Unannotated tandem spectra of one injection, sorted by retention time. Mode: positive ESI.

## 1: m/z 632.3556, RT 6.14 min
342.1696 51
343.1765 12
436.2285 13
454.2393 7
484.2773 4
512.2778 35
513.2806 11
530.2854 5
562.3151 6
582.3190 23
583.3226 8
600.3344 18
601.3318 5
632.3571 100

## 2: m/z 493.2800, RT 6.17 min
184.0737 50
200.0922 16
218.1022 47
219.1073 14
219.1500 100
247.1501 20
267.1480 88
288.2426 15
294.1044 16
295.1437 27
306.2729 16
354.2993 21
476.2491 27
491.2898 15

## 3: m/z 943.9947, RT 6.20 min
357.1853 34
476.2609 91
480.7279 40
531.2469 40
539.0832 47
593.2960 34
626.2959 49
743.8510 35
773.0409 38
792.3677 36
864.4584 86
886.4179 100
887.4127 65
943.9890 90

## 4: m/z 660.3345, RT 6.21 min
184.0710 29
196.0596 50
197.0771 27
214.0707 99
219.0506 21
232.0840 32
283.1624 21
313.2715 100
357.1398 36
372.1702 20
372.1985 24
475.9778 27
476.2698 45
658.4262 23

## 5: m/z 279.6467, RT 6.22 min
182.0313 29
192.1823 15
196.0615 24
217.1608 20
219.1113 22
228.9762 17
235.1702 17
236.9865 20
237.0362 18
240.0970 100
241.1060 18
244.1131 16
258.0408 18
261.0751 16

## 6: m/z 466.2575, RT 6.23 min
199.1098 12
237.1250 11
318.1820 19
328.1681 24
332.1588 10
346.1784 100
347.1842 23
364.1883 24
410.3284 11
416.2225 32
417.2177 22
434.2324 34
436.2497 11
466.2623 28

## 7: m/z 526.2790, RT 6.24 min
346.1778 10
358.1795 43
359.1848 11
376.1926 13
388.1907 35
389.1940 11
398.2136 15
416.2235 50
417.2282 10
476.2436 100
477.2422 23
494.2532 50
495.2542 14
526.2823 46

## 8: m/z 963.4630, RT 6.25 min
325.1464 4
379.2456 3
405.1816 3
466.5469 3
513.2039 3
515.2609 3
548.2615 3
648.1772 3
679.2446 3
681.3439 3
904.4304 5
935.4715 3
961.4492 8
963.4614 100

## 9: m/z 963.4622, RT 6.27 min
184.0732 4
359.0770 2
408.7788 3
417.2217 14
474.2367 11
604.4068 3
664.3212 5
904.4224 14
905.4321 8
935.4740 3
937.4860 3
945.4667 3
961.4535 14
963.4631 100

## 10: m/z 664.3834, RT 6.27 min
197.1157 14
237.1087 11
282.1504 15
312.1599 16
314.1716 17
318.1309 24
471.1266 11
543.2935 12
544.3016 12
569.3456 11
574.3140 16
614.3435 11
632.3585 100
633.3564 49

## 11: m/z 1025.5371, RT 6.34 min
360.2378 3
476.2546 55
477.2578 17
478.2663 5
515.2612 5
520.3383 5
529.2794 12
530.2751 4
531.2930 3
997.5453 35
998.5417 18
999.5427 9
1000.5467 3
1025.5391 100

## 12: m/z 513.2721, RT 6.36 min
244.0992 9
349.6972 9
405.2173 13
433.2178 17
473.2450 10
474.2403 11
475.2475 11
476.2533 100
477.2588 53
483.7533 27
493.2582 10
499.2721 30
499.7741 14
513.2748 40

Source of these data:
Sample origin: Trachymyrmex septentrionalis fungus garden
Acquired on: maXis
Sample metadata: material: fungus garden; extract: dichloromethane/methanol; method: C18 reversed phase, ESI, maXis Q-TOF
Project: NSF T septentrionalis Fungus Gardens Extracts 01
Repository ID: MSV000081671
